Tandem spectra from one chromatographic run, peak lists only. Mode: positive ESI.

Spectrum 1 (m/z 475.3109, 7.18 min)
{(472.3030,30) (473.3490,999) (475.3096,821)}

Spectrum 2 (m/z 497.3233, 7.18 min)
{(89.0614,7) (133.0891,20) (379.1650,25) (397.1751,17) (415.1858,24) (433.1976,19) (494.3181,32) (494.8199,31) (495.3230,14) (497.3226,999)}

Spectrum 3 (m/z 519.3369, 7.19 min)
{(89.0617,13) (133.0888,13) (385.1783,10) (395.1389,15) (516.3299,21) (516.3808,10) (516.8264,25) (517.3755,443) (519.3362,999)}

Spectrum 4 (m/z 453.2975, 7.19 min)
{(85.1022,14) (89.0629,28) (133.0877,22) (332.1621,12) (385.1813,36) (450.2904,78) (450.7906,62) (451.2880,22) (451.7933,14) (453.2964,999)}

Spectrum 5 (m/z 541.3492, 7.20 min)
{(102.0697,5) (133.0888,8) (379.1647,6) (538.3433,27) (538.8422,12) (539.3468,12) (539.6481,6) (541.3487,999)}

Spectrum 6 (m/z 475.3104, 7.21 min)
{(89.0618,18) (133.0895,9) (472.3018,33) (472.8018,28) (473.3492,473) (475.3095,999)}

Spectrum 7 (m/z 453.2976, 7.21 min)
{(87.0468,9) (89.0613,22) (133.0885,24) (233.0764,9) (335.1943,9) (349.1734,10) (385.1851,9) (450.2865,55) (450.7923,51) (453.2968,999)}

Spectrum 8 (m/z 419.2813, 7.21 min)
{(127.0406,10) (142.0600,11) (163.0798,17) (293.1378,39) (301.1426,64) (335.1938,17) (379.1627,23) (397.1754,14) (415.1876,20) (419.2804,999)}

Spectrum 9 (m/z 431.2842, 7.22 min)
{(89.0619,58) (109.1020,17) (133.0872,53) (233.0707,20) (277.0991,21) (393.3427,19) (428.2751,86) (428.7750,122) (429.3224,858) (431.2839,999)}

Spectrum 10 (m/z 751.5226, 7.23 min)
{(749.5056,10) (751.5229,999)}

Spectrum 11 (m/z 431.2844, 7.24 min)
{(133.0873,30) (189.0482,25) (277.0995,25) (311.2996,20) (428.2730,88) (428.7755,140) (429.2744,40) (429.3206,242) (429.7730,25) (431.2826,999)}

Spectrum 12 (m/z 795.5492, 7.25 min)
{(795.5486,999)}

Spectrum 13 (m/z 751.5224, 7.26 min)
{(751.5224,999)}

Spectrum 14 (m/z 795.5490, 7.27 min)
{(795.5491,999)}

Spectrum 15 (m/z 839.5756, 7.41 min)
{(837.5626,5) (839.5749,999)}

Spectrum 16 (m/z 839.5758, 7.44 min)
{(837.5601,5) (839.5745,999)}

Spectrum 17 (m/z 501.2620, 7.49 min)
{(215.0462,212) (216.0534,202) (275.1118,170) (325.2029,546) (401.2104,162) (443.3392,755) (444.3371,244) (485.3490,206) (499.3732,607) (501.2644,999)}

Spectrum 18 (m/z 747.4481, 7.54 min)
{(177.1149,21) (315.1007,46) (371.1595,25) (389.1746,81) (445.2362,999) (446.2393,242) (447.2429,48)}

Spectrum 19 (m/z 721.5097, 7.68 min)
{(663.4691,17) (664.4696,12) (719.4882,21) (721.5114,999)}

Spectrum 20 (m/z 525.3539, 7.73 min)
{(133.0879,28) (177.1138,21) (327.2014,17) (339.2921,50) (340.2995,17) (523.3537,17) (525.3545,999)}

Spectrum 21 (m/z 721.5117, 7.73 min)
{(337.1061,33) (407.1838,27) (718.4214,17) (718.4856,27) (719.3970,21) (719.4944,45) (721.5102,999)}

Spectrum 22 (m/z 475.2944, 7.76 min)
{(123.0104,185) (141.0201,713) (159.0309,418) (169.0158,999) (170.0189,68) (187.0268,505) (197.0112,212) (197.0850,76) (215.0191,127) (473.3262,66)}

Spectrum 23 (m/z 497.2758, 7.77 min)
{(367.1394,76) (395.2053,64) (441.2089,149) (442.2125,67) (495.3292,87) (497.2761,999)}

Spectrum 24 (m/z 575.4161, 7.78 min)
{(261.1120,23) (337.1159,22) (541.2871,22) (573.3985,75) (575.4166,999)}

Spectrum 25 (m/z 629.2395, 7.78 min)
{(261.1114,255) (262.1174,63) (287.0979,34) (409.1292,248) (410.1331,85) (507.2025,147) (508.2085,26) (626.0078,51) (626.3414,64) (629.2388,999)}

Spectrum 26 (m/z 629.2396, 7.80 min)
{(261.1132,389) (262.1157,77) (385.1690,35) (409.1289,400) (410.1314,70) (507.2012,186) (508.2063,41) (626.0020,37) (626.6821,33) (629.2372,999)}

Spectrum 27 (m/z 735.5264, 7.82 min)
{(732.4486,23) (733.4366,35) (733.9481,21) (735.5250,999)}

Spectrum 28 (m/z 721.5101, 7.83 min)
{(449.2589,21) (718.4756,35) (719.3961,23) (721.5122,999)}

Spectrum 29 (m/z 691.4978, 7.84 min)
{(184.0761,24) (670.0235,26) (689.3706,20) (689.4105,51) (689.4790,39) (689.9099,19) (691.4984,999)}

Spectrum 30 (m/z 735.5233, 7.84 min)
{(184.0767,27) (337.1035,24) (732.4606,27) (733.4974,58) (735.5235,999)}

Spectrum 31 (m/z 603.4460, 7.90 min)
{(262.9239,15) (601.3740,37) (603.4449,999)}

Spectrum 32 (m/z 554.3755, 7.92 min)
{(277.1488,11) (551.6310,27) (551.8653,11) (552.6390,15) (554.3740,999)}

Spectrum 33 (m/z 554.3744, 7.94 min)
{(551.6447,10) (554.3747,999)}

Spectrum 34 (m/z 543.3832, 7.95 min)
{(117.0945,645) (175.1345,719) (331.2102,576) (389.2538,915) (447.3011,999) (487.3206,404) (541.3425,443) (543.3820,610)}

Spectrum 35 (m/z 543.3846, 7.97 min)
{(115.0793,381) (117.0928,999) (175.1357,528) (256.2655,521) (313.2019,791) (331.2125,399) (389.2560,428) (447.2968,600) (487.3207,420) (505.3362,686)}

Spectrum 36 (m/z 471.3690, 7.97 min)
{(471.3680,999)}

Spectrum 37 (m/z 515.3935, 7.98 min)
{(303.1998,26) (399.2940,23) (513.3555,112) (515.3941,999)}

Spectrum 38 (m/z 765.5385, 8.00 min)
{(227.1277,14) (762.4955,13) (763.5566,16) (765.5347,999)}

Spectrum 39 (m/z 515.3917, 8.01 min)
{(397.2803,31) (513.3564,104) (515.3928,999)}

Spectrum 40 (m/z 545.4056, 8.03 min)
{(494.0132,25) (506.3587,27) (543.3874,35) (545.4061,999)}

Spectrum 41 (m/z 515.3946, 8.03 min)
{(251.0460,36) (307.1103,88) (363.1792,38) (513.3514,145) (515.3934,999)}

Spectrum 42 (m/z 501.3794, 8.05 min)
{(498.2742,28) (499.3777,366) (501.3798,999)}

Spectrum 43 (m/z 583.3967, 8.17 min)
{(581.3813,9) (583.3955,999)}

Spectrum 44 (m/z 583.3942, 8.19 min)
{(80.9491,9) (365.1447,7) (581.2931,13) (581.3903,8) (583.3948,999)}

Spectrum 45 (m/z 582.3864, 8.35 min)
{(180.9933,62) (235.0026,42) (262.9963,57) (291.0614,31) (451.2292,33) (582.3883,999)}

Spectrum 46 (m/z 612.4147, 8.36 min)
{(317.1772,28) (609.3408,72) (609.4072,35) (609.8433,39) (610.3456,48) (610.4351,18) (612.4165,999)}

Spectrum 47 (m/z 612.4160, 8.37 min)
{(283.2726,13) (284.2674,12) (317.1745,34) (339.2898,11) (609.3429,83) (609.8481,33) (609.9079,13) (610.3438,26) (610.4340,15) (612.4167,999)}

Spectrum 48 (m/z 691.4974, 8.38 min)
{(133.0877,15) (691.5003,999)}

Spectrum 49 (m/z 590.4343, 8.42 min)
{(115.0775,49) (117.0959,59) (157.1232,52) (175.1356,48) (227.0959,41) (313.2033,44) (505.2932,39) (587.4149,999) (587.8343,82) (588.4203,508)}

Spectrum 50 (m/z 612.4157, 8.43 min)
{(265.1316,7) (283.2650,8) (284.2722,6) (301.2120,6) (389.1723,9) (609.3411,47) (609.4783,7) (610.3470,34) (610.4529,7) (612.4145,999)}

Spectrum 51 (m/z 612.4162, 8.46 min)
{(129.0174,9) (269.1366,10) (283.2648,14) (315.0939,6) (317.1754,10) (609.3406,57) (609.4272,7) (610.3396,17) (612.4156,999)}

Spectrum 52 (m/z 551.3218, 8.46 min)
{(421.1846,26) (449.2515,102) (450.2554,31) (451.2686,36) (477.2499,91) (478.2491,31) (495.2591,42) (496.2625,20) (549.3013,73) (551.3202,999)}

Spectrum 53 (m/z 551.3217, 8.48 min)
{(449.2542,127) (450.2616,27) (451.2686,49) (452.2725,23) (477.2488,120) (478.2495,23) (495.2560,64) (496.2597,29) (549.3024,35) (551.3222,999)}

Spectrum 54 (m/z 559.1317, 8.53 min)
{(557.3898,62) (559.1332,999)}

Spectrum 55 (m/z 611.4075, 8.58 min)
{(283.2640,60) (317.1725,30) (327.2294,100) (561.3798,27) (609.3343,225) (609.8449,42) (611.4060,999)}

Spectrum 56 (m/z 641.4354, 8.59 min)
{(337.1031,15) (641.4368,999)}

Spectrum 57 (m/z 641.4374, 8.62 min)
{(283.2601,9) (311.3035,6) (325.2013,6) (337.1087,6) (638.4411,6) (639.3981,7) (641.4355,999)}

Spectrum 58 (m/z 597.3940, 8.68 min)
{(80.9493,56) (261.0388,49) (574.3831,85) (595.3795,86) (597.3919,999)}

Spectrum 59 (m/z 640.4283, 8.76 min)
{(121.0154,14) (283.2670,49) (311.2969,17) (312.2994,16) (638.4400,15) (640.4291,999)}

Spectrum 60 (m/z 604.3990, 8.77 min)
{(262.9941,55) (601.4105,77) (601.4643,65) (604.3981,999)}

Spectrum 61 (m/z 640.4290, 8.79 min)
{(283.2648,40) (590.3813,28) (637.4579,33) (640.4281,999)}

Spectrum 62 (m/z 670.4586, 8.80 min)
{(311.2923,20) (667.3991,18) (667.4419,17) (667.5201,41) (667.9006,17) (668.4496,19) (670.4576,999)}

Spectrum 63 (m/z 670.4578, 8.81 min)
{(117.0936,11) (667.3852,18) (667.4906,15) (668.3984,9) (668.5135,10) (670.4576,999)}

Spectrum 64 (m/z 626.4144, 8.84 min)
{(478.9966,59) (540.0066,28) (541.0154,86) (542.0145,23) (559.0259,33) (603.4191,26) (622.0281,31) (623.0350,999) (624.0364,337) (626.4139,239)}

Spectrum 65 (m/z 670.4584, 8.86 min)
{(407.2074,12) (617.3044,6) (670.4589,999)}

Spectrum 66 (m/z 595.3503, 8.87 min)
{(184.8888,38) (465.2168,63) (539.2937,122) (540.2905,33) (592.4266,33) (593.3359,140) (595.3472,999)}

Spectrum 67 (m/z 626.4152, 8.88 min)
{(478.9925,40) (540.0058,27) (541.0090,82) (559.0244,36) (603.4189,29) (603.9164,24) (622.0327,21) (623.0343,999) (624.0369,211) (626.4156,240)}

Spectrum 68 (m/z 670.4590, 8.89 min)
{(407.2057,17) (617.3156,6) (667.4078,7) (670.4583,999)}

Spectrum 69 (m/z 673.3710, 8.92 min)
{(407.2072,41) (669.9493,164) (670.4576,999) (670.9601,816) (671.4616,300) (673.3715,62)}

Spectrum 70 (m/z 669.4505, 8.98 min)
{(311.2985,35) (357.2041,14) (666.7478,33) (667.0826,34) (667.3846,31) (667.4178,31) (667.4998,27) (669.4481,999)}

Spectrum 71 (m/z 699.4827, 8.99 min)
{(390.2543,23) (409.2682,45) (438.2892,25) (438.7995,33) (447.3019,20) (467.3139,21) (496.3358,19) (695.9479,22) (696.4351,18) (699.4763,999)}

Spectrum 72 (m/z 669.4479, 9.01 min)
{(184.8914,45) (311.3024,65) (342.7739,55) (365.1429,45) (666.4980,45) (667.3823,43) (667.4619,57) (667.5153,84) (669.4484,999)}

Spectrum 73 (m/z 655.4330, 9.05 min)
{(331.2116,21) (337.1039,39) (338.1191,20) (632.4312,79) (632.9286,73) (633.4368,22) (652.9232,30) (655.4342,999)}

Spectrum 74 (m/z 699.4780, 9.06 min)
{(698.4704,8) (698.9725,6) (699.4776,999)}

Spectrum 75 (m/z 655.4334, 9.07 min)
{(184.8911,21) (337.1084,42) (632.4250,74) (632.9229,34) (633.9342,23) (652.4305,34) (652.4781,29) (655.4329,999)}

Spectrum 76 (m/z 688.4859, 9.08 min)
{(117.0930,999) (175.1350,767) (233.1770,363) (313.2017,487) (389.2528,700) (447.2941,755) (505.3371,650) (563.3801,616) (621.4152,574) (679.4608,367)}

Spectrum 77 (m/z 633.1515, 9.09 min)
{(223.0657,9) (224.0705,7) (225.0638,13) (268.0039,7) (299.0656,7) (355.0764,15) (356.0763,9) (357.0697,25) (631.4520,9) (633.1512,999)}

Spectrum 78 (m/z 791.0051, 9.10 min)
{(337.1016,31) (791.0073,999)}

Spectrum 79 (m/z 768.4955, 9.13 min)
{(765.5562,28) (768.4924,999)}

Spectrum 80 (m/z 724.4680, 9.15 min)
{(599.4282,40) (724.4664,999)}

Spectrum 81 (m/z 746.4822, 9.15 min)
{(743.5347,25) (746.4802,999)}

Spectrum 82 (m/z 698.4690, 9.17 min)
{(117.0924,10) (184.0756,30) (380.2538,10) (409.2675,13) (466.8122,11) (496.8380,12) (505.3467,23) (525.3558,16) (554.3776,11) (698.4695,999)}

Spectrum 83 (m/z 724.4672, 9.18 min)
{(593.3298,37) (594.3394,25) (621.3192,34) (685.4340,31) (721.4596,44) (724.4662,999)}

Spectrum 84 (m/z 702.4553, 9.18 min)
{(184.0764,198) (365.1331,35) (496.3272,31) (554.3802,27) (698.4673,53) (698.9726,744) (699.4727,809) (699.9800,536) (700.4857,157) (702.4517,999)}

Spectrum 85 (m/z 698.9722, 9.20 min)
{(184.0755,195) (389.2526,36) (409.2710,73) (438.2918,60) (467.3059,41) (496.8342,34) (554.3749,45) (696.7526,46) (697.4560,184) (698.9730,999)}

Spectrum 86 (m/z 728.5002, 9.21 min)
{(706.4834,8) (724.4814,9) (724.9684,106) (725.4736,87) (725.8282,18) (725.9728,19) (726.1509,9) (726.4947,12) (726.8128,7) (728.4970,999)}

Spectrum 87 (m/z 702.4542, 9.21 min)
{(117.0935,30) (125.0002,29) (184.0756,273) (409.2820,34) (698.4615,29) (698.9691,269) (699.4774,592) (699.9780,368) (700.4813,199) (702.4542,999)}

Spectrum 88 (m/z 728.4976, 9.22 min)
{(447.2929,7) (724.9704,37) (725.4702,25) (725.8246,11) (725.9695,9) (726.1611,8) (726.4982,9) (728.4979,999)}

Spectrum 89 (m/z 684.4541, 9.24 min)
{(117.0916,29) (285.8143,22) (661.4451,78) (661.9536,30) (680.4608,17) (680.9430,243) (681.4399,171) (681.9453,52) (682.4656,20) (684.4541,999)}

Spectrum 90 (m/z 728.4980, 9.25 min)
{(724.9673,8) (725.4848,9) (728.4981,999)}

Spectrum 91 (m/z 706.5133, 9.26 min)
{(99.0823,342) (108.0876,362) (115.0780,326) (117.0934,609) (157.1265,364) (175.1351,413) (184.0745,999) (702.9518,501) (703.4556,393) (703.9506,174)}

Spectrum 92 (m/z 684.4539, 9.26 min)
{(503.3182,32) (661.4490,59) (661.9405,71) (680.9423,372) (681.4402,253) (681.9543,59) (684.4544,999)}

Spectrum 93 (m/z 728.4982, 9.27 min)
{(337.1047,15) (725.4963,9) (725.8267,7) (726.1601,6) (728.4982,999)}

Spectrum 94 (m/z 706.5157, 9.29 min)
{(87.0446,140) (99.0829,176) (108.0875,395) (117.0918,486) (137.1073,192) (157.1253,173) (175.1339,311) (184.0760,999) (651.3388,161) (703.4718,147)}

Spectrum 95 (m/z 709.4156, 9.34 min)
{(117.0923,70) (653.3560,92) (706.1509,182) (706.4731,577) (706.8194,257) (706.9694,343) (707.1497,153) (707.3991,220) (707.4783,186) (709.4146,999)}

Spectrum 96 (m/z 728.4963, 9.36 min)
{(337.1070,17) (725.4128,7) (725.4954,55) (725.6016,10) (725.8296,44) (726.1642,32) (726.4915,35) (726.8348,7) (726.9783,17) (728.4969,999)}

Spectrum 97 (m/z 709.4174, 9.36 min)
{(117.0912,76) (365.1393,91) (706.1512,507) (706.4738,999) (706.8154,387) (706.9698,336) (707.1547,307) (707.3962,141) (707.4810,183) (709.4119,565)}

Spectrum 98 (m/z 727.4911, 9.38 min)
{(284.8156,18) (337.1043,21) (706.4778,17) (724.3997,18) (724.4645,17) (725.1756,21) (725.4947,95) (725.6875,17) (725.8306,177) (727.4915,999)}

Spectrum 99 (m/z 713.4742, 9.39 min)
{(115.0787,54) (387.2386,19) (445.2717,21) (503.3273,21) (619.4064,19) (690.4807,45) (690.9783,45) (709.9743,33) (710.4633,21) (713.4728,999)}

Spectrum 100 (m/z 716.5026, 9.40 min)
{(115.0775,74) (409.2710,37) (445.2813,30) (447.2950,23) (690.4736,47) (690.9784,25) (713.4731,999) (713.9745,802) (714.4781,387) (714.9772,179)}

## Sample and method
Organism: Homo sapiens
Mass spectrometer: maXis
Treatment: before probiotic supplement
Clinical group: pregnant
Material: vaginal swab
Method: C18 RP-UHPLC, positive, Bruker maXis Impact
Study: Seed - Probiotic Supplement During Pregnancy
